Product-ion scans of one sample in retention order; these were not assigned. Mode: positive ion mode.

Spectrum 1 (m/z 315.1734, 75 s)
59.0630 6; 79.0485 3; 88.1142 11; 89.1163 2; 98.1025 3; 98.9745 5; 119.0840 2; 127.0865 2; 139.1189 3; 155.0773 6; 176.9505 8; 194.9134 6; 197.1325 2; 214.1641 4; 255.0623 1; 255.1480 4; 256.1342 4; 256.9503 4; 256.9706 4; 267.1214 1; 273.1445 3; 280.2310 1; 281.2581 4; 285.1301 3; 297.1479 4; 297.1581 1; 298.2450 6; 315.1771 100

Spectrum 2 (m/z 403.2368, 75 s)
59.0623 43; 88.1126 8; 132.1427 2; 173.1295 1; 254.9835 3; 260.9533 2; 280.9249 5; 303.1423 2; 315.1861 2; 329.1483 3; 342.9603 4; 386.3170 1; 403.2403 100

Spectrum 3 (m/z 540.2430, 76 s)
119.0815 2; 133.0829 3; 192.9551 3; 287.0641 2; 327.1025 3; 343.1977 12; 377.1550 3; 385.2672 3; 399.3103 8; 405.1490 20; 417.1784 3; 445.1739 10; 445.1906 4; 479.1842 100; 495.2292 7; 523.2234 89; 523.3970 2; 540.2362 53

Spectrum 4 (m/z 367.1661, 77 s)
88.1121 7; 89.1191 1; 102.0917 2; 127.0839 2; 157.0034 2; 190.0817 1; 218.9998 4; 279.0905 9; 280.0994 9; 280.1651 2; 284.1302 2; 307.0129 3; 307.2244 1; 367.1669 100

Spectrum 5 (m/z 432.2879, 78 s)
88.0755 2; 88.1136 68; 105.0773 3; 119.0850 23; 135.0827 4; 177.1042 3; 267.1262 4; 281.1381 3; 372.2061 2; 414.3074 7; 415.2021 22; 415.2257 8; 415.2473 16; 415.2660 18; 432.2914 100

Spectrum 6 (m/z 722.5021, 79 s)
89.0617 1; 133.0854 2; 177.1112 1; 184.0725 2; 247.2058 1; 291.2320 3; 335.2545 1; 353.2211 1; 537.3507 1; 579.3395 1; 581.3592 1; 686.3448 1; 704.3837 1; 705.4771 12; 722.5041 100

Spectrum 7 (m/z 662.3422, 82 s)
184.0725 7; 211.0944 3; 385.2708 2; 436.2982 1; 477.3353 2; 485.3121 2; 503.3467 4; 521.3265 63; 602.2993 1; 604.3568 2; 626.3458 2; 644.3259 7; 644.3538 3; 660.2264 2; 662.3469 100

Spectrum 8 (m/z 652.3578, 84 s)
184.0716 16; 385.2741 1; 475.3391 3; 511.3025 37; 592.2343 1; 592.2999 1; 616.3631 2; 634.3519 1; 652.3513 100

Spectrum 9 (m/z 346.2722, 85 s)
80.9798 5; 88.1147 10; 98.9847 41; 100.1117 3; 102.1356 4; 113.0575 4; 119.0815 5; 121.1023 2; 153.0641 3; 174.9915 33; 176.9884 17; 187.1094 4; 221.0932 2; 251.0044 13; 252.9975 35; 253.1253 11; 268.1441 3; 273.1444 4; 301.2163 6; 301.2345 3; 328.2416 4; 329.0068 100; 329.0804 5; 329.1819 5; 329.2102 13; 329.2440 6; 331.1721 20; 346.2759 32

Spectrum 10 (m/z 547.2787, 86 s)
59.0630 17; 59.0722 3; 89.0614 5; 122.0649 4; 133.0860 14; 134.0902 7; 165.0881 5; 166.0952 4; 177.1096 4; 178.1149 5; 184.0724 19; 185.0797 4; 209.1120 3; 247.2080 10; 248.2115 6; 291.2335 16; 292.2440 9; 313.2762 4; 335.2611 4; 336.2457 6; 336.2629 3; 383.1328 5; 403.2443 7; 404.2324 19; 424.3131 8; 529.3629 18; 530.3764 100; 547.2862 92

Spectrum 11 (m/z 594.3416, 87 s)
142.0256 3; 184.0779 4; 197.0849 2; 313.2722 13; 338.1024 1; 427.3217 2; 435.3114 71; 436.2786 2; 453.3177 2; 534.2851 2; 558.3123 2; 576.3263 36; 577.3800 2; 594.3387 100

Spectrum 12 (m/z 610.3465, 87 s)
159.0652 2; 184.0734 38; 355.0750 7; 425.3286 10; 469.2932 100; 472.3526 3; 472.3806 4; 592.3113 2; 608.3760 2

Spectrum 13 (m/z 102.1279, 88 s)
60.0478 64; 60.0848 26; 102.1298 100

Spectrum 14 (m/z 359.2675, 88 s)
59.0636 55; 88.1126 5; 88.1253 2; 102.1274 2; 133.1011 3; 149.1326 2; 153.0674 5; 166.0673 5; 184.0762 7; 240.9888 5; 256.9642 9; 257.9525 3; 257.9756 4; 281.1794 4; 296.2326 6; 298.9254 13; 298.9582 7; 341.0105 5; 341.0913 5; 342.0964 82; 342.1295 5; 342.2980 6; 359.2704 100

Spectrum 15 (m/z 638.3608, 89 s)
184.0734 5; 185.0776 1; 186.0673 1; 186.0807 1; 200.0930 1; 231.0851 1; 267.2726 1; 313.2627 1; 341.3069 4; 385.2742 11; 461.3240 8; 464.3091 2; 471.3691 1; 479.3059 1; 479.3331 1; 479.3507 1; 485.3281 1; 497.3454 21; 498.3286 1; 508.2914 1; 526.2866 4; 534.2959 1; 580.3561 2; 580.3953 1; 602.3295 2; 602.3553 3; 620.3651 7; 638.3691 100

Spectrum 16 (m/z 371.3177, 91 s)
59.0650 100; 88.1166 23; 93.0654 16; 100.1093 16; 100.1164 38; 121.0671 18; 129.0540 36; 129.0655 23; 147.0579 10; 166.0960 21; 228.1226 24; 228.1341 6; 329.1888 22; 336.3042 7; 354.2068 8; 371.3191 35

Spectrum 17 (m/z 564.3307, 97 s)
154.0300 1; 154.0913 1; 173.0772 2; 313.2771 3; 313.2867 1; 315.2818 2; 326.0980 5; 383.3198 1; 391.2358 3; 411.3132 28; 423.3029 11; 423.3291 6; 504.1308 2; 529.3909 3; 564.3286 100

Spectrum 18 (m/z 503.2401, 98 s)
88.1154 7; 104.1180 23; 105.0670 4; 105.0731 12; 119.0511 12; 119.0886 39; 133.0734 4; 229.0793 11; 362.2792 40; 377.1699 22; 405.3500 15; 406.3433 11; 406.3710 80; 442.1604 24; 442.9814 32; 443.2874 32; 444.2758 100; 486.3488 33

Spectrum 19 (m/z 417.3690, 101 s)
59.0625 3; 88.0797 3; 88.1153 100; 89.1194 4; 313.0282 8; 344.2622 5; 357.0043 8; 400.2611 4; 400.3336 21

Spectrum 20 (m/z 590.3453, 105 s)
88.1136 6; 137.0565 1; 177.1087 1; 313.2739 2; 339.2926 2; 390.2822 1; 437.3264 4; 449.3236 29; 474.2958 1; 486.1781 1; 492.3662 2; 493.4069 3; 510.4356 8; 530.1720 2; 530.2650 1; 532.3306 2; 547.3036 1; 572.3262 6; 572.3562 1; 573.1995 1; 573.3839 1; 588.4414 1; 588.5288 1; 590.3451 100

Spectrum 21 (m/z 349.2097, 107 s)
59.0628 1; 88.1144 2; 98.9887 2; 113.0591 2; 120.0899 2; 139.0119 1; 175.9903 1; 244.8818 2; 254.9032 2; 263.1835 1; 265.1642 1; 266.1095 2; 266.1455 2; 266.1789 2; 271.9395 1; 286.8981 4; 289.0858 1; 296.9131 8; 307.1372 1; 307.2033 2; 313.9303 1; 314.9185 1; 314.9326 3; 331.9530 7; 332.0007 4; 332.2310 1; 332.2567 1; 349.2130 100

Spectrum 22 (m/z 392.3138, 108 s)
57.0723 3; 88.1150 7; 101.0626 1; 149.0223 46; 150.0272 28; 150.0877 1; 165.1192 2; 167.0263 3; 167.0390 3; 168.0399 3; 178.1156 3; 206.1534 3; 236.1613 2; 250.1877 2; 262.1788 13; 271.9400 14; 276.1933 22; 280.1565 1; 290.2097 3; 291.1338 2; 309.1386 2; 331.9939 5; 346.2535 2; 350.2108 1; 357.2826 1; 374.3004 8; 392.3114 100

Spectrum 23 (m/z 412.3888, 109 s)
55.0551 1; 55.0622 1; 59.0646 29; 83.0813 2; 88.1144 10; 93.0734 2; 100.1126 44; 102.1315 6; 102.1416 1; 119.0945 3; 163.1527 2; 184.0675 2; 228.1872 2; 242.2117 8; 317.2923 3; 325.1975 3; 325.2357 3; 325.2878 6; 336.3233 5; 352.3230 2; 352.3562 5; 354.3260 1; 395.2704 7; 395.3010 1; 395.3487 4; 412.3881 100

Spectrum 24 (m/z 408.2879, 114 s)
88.1109 7; 102.1250 3; 113.1327 5; 127.0855 2; 149.0228 100; 167.0353 11; 195.1230 16; 223.1187 2; 251.0477 2; 278.1413 3; 279.1636 12; 309.1553 4; 325.1820 8; 390.2562 2; 391.2839 48; 391.3473 20; 408.2849 90

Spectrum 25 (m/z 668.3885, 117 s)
146.9818 1; 184.0749 2; 266.1721 1; 341.3087 1; 483.3501 1; 485.3220 19; 527.3697 1; 530.4055 1; 533.3391 1; 548.2951 3; 606.2722 1; 608.2525 2; 608.3253 27; 609.3145 35; 668.3876 100

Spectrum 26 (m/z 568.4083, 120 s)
104.1076 2; 184.0733 11; 492.3423 7; 510.3541 100; 568.4057 17

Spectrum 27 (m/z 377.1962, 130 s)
256.9657 19; 294.2566 2; 295.1939 69; 299.1914 3; 313.2065 3; 317.0301 2; 317.1875 4; 336.2210 7; 377.1994 100

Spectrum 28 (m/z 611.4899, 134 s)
295.1939 100; 313.2045 4; 355.2186 4; 551.4337 97

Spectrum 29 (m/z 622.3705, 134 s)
142.0249 3; 142.0366 1; 184.0716 6; 184.0875 1; 222.0565 1; 267.2666 1; 310.3138 2; 338.1071 2; 341.3050 19; 381.1700 1; 395.3839 1; 399.3354 1; 421.2585 1; 463.3398 25; 464.3151 3; 464.7740 2; 481.3533 10; 481.3844 3; 482.3178 1; 562.3244 1; 604.3558 11; 604.3835 1; 620.3658 2; 622.3618 100

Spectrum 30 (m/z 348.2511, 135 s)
98.9847 17; 113.0625 8; 119.0841 1; 129.0541 1; 154.1221 1; 174.9920 10; 176.9869 9; 201.1110 8; 228.9555 4; 246.1191 1; 253.0033 12; 254.9938 3; 270.9611 3; 276.8815 1; 288.1267 2; 313.2401 5; 313.2716 11; 320.2081 1; 330.9995 32; 331.0448 1; 331.2285 2; 331.2477 1; 331.2966 3; 348.2503 100

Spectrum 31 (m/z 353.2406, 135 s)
59.0632 3; 59.0737 2; 125.0345 2; 127.0957 6; 156.0996 3; 232.9181 3; 236.1996 7; 270.1493 5; 270.1694 2; 294.2635 5; 295.1949 100; 295.2218 3; 313.2041 4; 336.2920 19; 336.3084 9

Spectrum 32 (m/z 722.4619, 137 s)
184.0728 51; 396.3986 7; 503.3388 8; 524.3728 10; 539.3783 5; 563.3749 7; 581.3983 6; 644.3813 4; 644.3983 4; 646.3793 7; 646.4091 17; 662.2664 4; 662.3367 13; 662.4214 17; 664.4136 43; 664.4442 12; 686.4362 100; 704.4169 22; 704.4415 11; 704.4649 3

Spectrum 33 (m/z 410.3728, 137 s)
59.0647 35; 74.0979 2; 88.1155 12; 102.1279 6; 102.1344 3; 131.0705 2; 132.1416 3; 149.0347 8; 150.0383 2; 169.0263 5; 311.1720 5; 369.2056 8; 374.3184 13; 392.2378 35; 392.3594 19; 393.2132 8; 393.2924 8; 393.3189 13; 393.3609 24; 410.3727 100

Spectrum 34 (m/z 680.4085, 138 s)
184.0737 8; 341.3036 6; 461.3240 14; 503.3714 87; 594.3289 2; 602.3459 9; 620.3414 2; 620.3628 5; 644.3922 71; 644.5077 2; 662.3600 3; 662.4062 9; 680.4106 100

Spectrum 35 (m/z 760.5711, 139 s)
133.0861 5; 184.0734 100; 185.0784 5; 285.2892 4; 506.3555 6; 577.3619 12; 619.3984 13; 619.4263 4; 657.2907 4; 673.3416 4; 700.2955 10; 700.3260 14; 700.4026 5; 701.3311 7; 702.4263 32; 724.4719 9; 742.3628 5; 742.4256 32; 742.4581 8; 742.4834 29; 743.5427 18; 743.5713 29; 758.0229 9

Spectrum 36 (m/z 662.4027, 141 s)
86.1007 1; 135.0820 1; 163.0672 1; 184.0728 11; 341.3035 3; 425.3211 1; 461.3141 1; 461.3310 2; 477.3559 2; 503.3671 19; 521.3748 7; 521.3918 4; 521.4211 1; 562.4075 1; 575.2715 1; 589.3701 1; 600.1748 1; 602.2720 2; 602.3287 2; 626.3845 1; 644.3820 12; 644.4142 2; 660.2887 2; 662.4011 100

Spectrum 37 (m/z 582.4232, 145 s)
104.1081 3; 184.0731 14; 506.3630 6; 520.2635 7; 522.2823 7; 524.3685 100; 582.4229 17

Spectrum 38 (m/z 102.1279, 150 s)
58.0698 2; 60.0475 59; 60.0842 31; 102.1295 100

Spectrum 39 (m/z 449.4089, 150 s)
59.0623 22; 123.1104 2; 123.1211 6; 184.0744 2; 368.3077 2; 368.3429 10; 376.3143 4; 449.4133 100

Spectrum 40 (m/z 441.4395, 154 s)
59.0641 4; 88.1129 76; 100.1068 6; 131.0841 2; 184.0708 5; 209.1380 2; 309.2156 2; 321.2099 44; 348.7774 3; 354.3366 6; 380.2701 6; 381.2142 6; 381.2437 11; 381.2768 3; 383.1849 2; 383.3132 10; 405.3393 4; 423.2590 2; 423.3316 4; 424.3515 4; 441.4370 100

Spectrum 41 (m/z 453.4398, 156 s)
59.0649 5; 83.0882 6; 88.1141 11; 89.0620 6; 100.1134 42; 133.0841 5; 178.1154 3; 184.0724 19; 240.1448 5; 319.2909 3; 333.1318 3; 333.1503 4; 336.3171 6; 336.3305 8; 354.3341 30; 356.2309 3; 366.2129 3; 392.3355 5; 393.1548 3; 393.1835 4; 393.1962 5; 393.2524 7; 395.4034 8; 418.3305 7; 435.2921 8; 436.3699 95; 451.8571 6; 453.4401 100

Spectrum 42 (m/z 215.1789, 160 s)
69.9620 6; 71.9412 7; 89.0349 12; 105.0769 8; 109.0991 9; 111.0166 5; 112.9225 5; 113.9512 100; 114.0183 5; 127.0865 18; 128.0952 5; 129.0683 7; 131.0849 24; 131.9603 17; 144.0939 5; 145.0996 8; 154.9776 100; 156.0012 6; 159.1212 8; 161.1013 8; 173.0944 7; 173.1302 42; 174.0043 9; 197.1627 6; 198.0907 6; 198.1151 6; 198.1341 15; 215.1761 88

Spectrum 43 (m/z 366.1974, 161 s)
88.1138 40; 95.0852 4; 181.0613 7; 201.0459 5; 223.1047 15; 268.1920 2; 279.0938 100; 282.1871 3; 283.1356 3; 324.2501 4; 349.1728 10; 349.3050 22

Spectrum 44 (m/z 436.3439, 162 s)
57.0713 4; 71.0860 3; 88.1155 5; 149.0224 20; 149.1026 3; 167.0270 3; 181.0139 3; 181.0229 9; 184.0697 8; 290.1718 6; 353.1910 6; 363.3159 17; 365.8118 3; 373.2935 5; 376.2486 6; 391.2817 35; 401.2406 3; 418.2314 5; 419.2560 100; 419.2979 3; 436.3501 89

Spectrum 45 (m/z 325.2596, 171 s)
59.0622 14; 83.0891 8; 84.0857 8; 88.1137 100; 109.0982 7; 127.0862 24; 135.1157 7; 140.0840 13; 163.1479 6; 180.1705 17; 180.1872 7; 196.1402 10; 196.1710 7; 208.1708 48; 223.1062 13; 224.1075 13; 224.1439 15; 226.1866 6; 238.1551 26; 242.1882 23; 273.2591 10; 280.1084 6; 291.2660 14; 291.2746 11; 308.1639 9; 308.1862 15; 308.2615 45; 308.2975 68

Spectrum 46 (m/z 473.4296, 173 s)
59.0631 2; 88.0759 2; 88.1137 92; 413.2608 7; 456.3414 2; 473.4296 100

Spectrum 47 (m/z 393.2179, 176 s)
59.0640 2; 84.0839 3; 88.1127 2; 91.0575 2; 100.1118 2; 119.0871 16; 149.0221 13; 150.0267 15; 151.0276 10; 167.0295 3; 168.0382 2; 169.0385 3; 235.1104 8; 248.1059 7; 250.1357 4; 271.9457 3; 272.9556 4; 280.1252 5; 280.1371 6; 281.1615 3; 298.1436 100; 309.1898 3; 310.1552 3; 333.3211 3; 376.1918 25; 376.2579 31; 393.2164 40

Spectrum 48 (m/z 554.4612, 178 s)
73.0488 2; 133.0867 2; 207.0331 8; 223.0632 22; 266.9966 20; 281.0500 18; 297.0854 6; 341.0195 2; 355.0703 66; 371.1001 100; 429.0937 2; 503.1058 2; 519.1324 6; 536.3233 3; 537.1509 12; 537.4366 19; 554.4616 71

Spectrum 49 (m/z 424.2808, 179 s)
60.0826 1; 88.1102 2; 89.0633 2; 96.9952 1; 100.1124 2; 133.0872 6; 177.1129 3; 194.0857 2; 195.1196 1; 208.1675 1; 222.1286 2; 237.1466 27; 239.1470 31; 265.1506 1; 266.1508 11; 282.1524 2; 308.2974 10; 323.2261 49; 325.2857 2; 341.2226 2; 364.2174 1; 383.2415 6; 389.3031 2; 407.2469 4; 407.3302 13; 407.3554 1; 422.2628 11; 424.2776 100

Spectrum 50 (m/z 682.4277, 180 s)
463.3383 100; 604.3580 63; 664.4080 3; 682.4231 28

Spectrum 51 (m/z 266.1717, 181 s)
88.1147 6; 99.0439 3; 101.0598 3; 112.0569 4; 115.0748 3; 122.0958 2; 123.0818 4; 140.0456 2; 154.1056 1; 155.0760 1; 183.1096 7; 224.1022 9; 224.1385 13; 231.1176 6; 231.1305 2; 231.1547 9; 249.1085 5; 249.1486 2; 249.1921 14; 266.1701 100

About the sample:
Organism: Mus musculus
Sample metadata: genotype: db/db; material: retina; enos background: +/+; health: diabetic
Dataset: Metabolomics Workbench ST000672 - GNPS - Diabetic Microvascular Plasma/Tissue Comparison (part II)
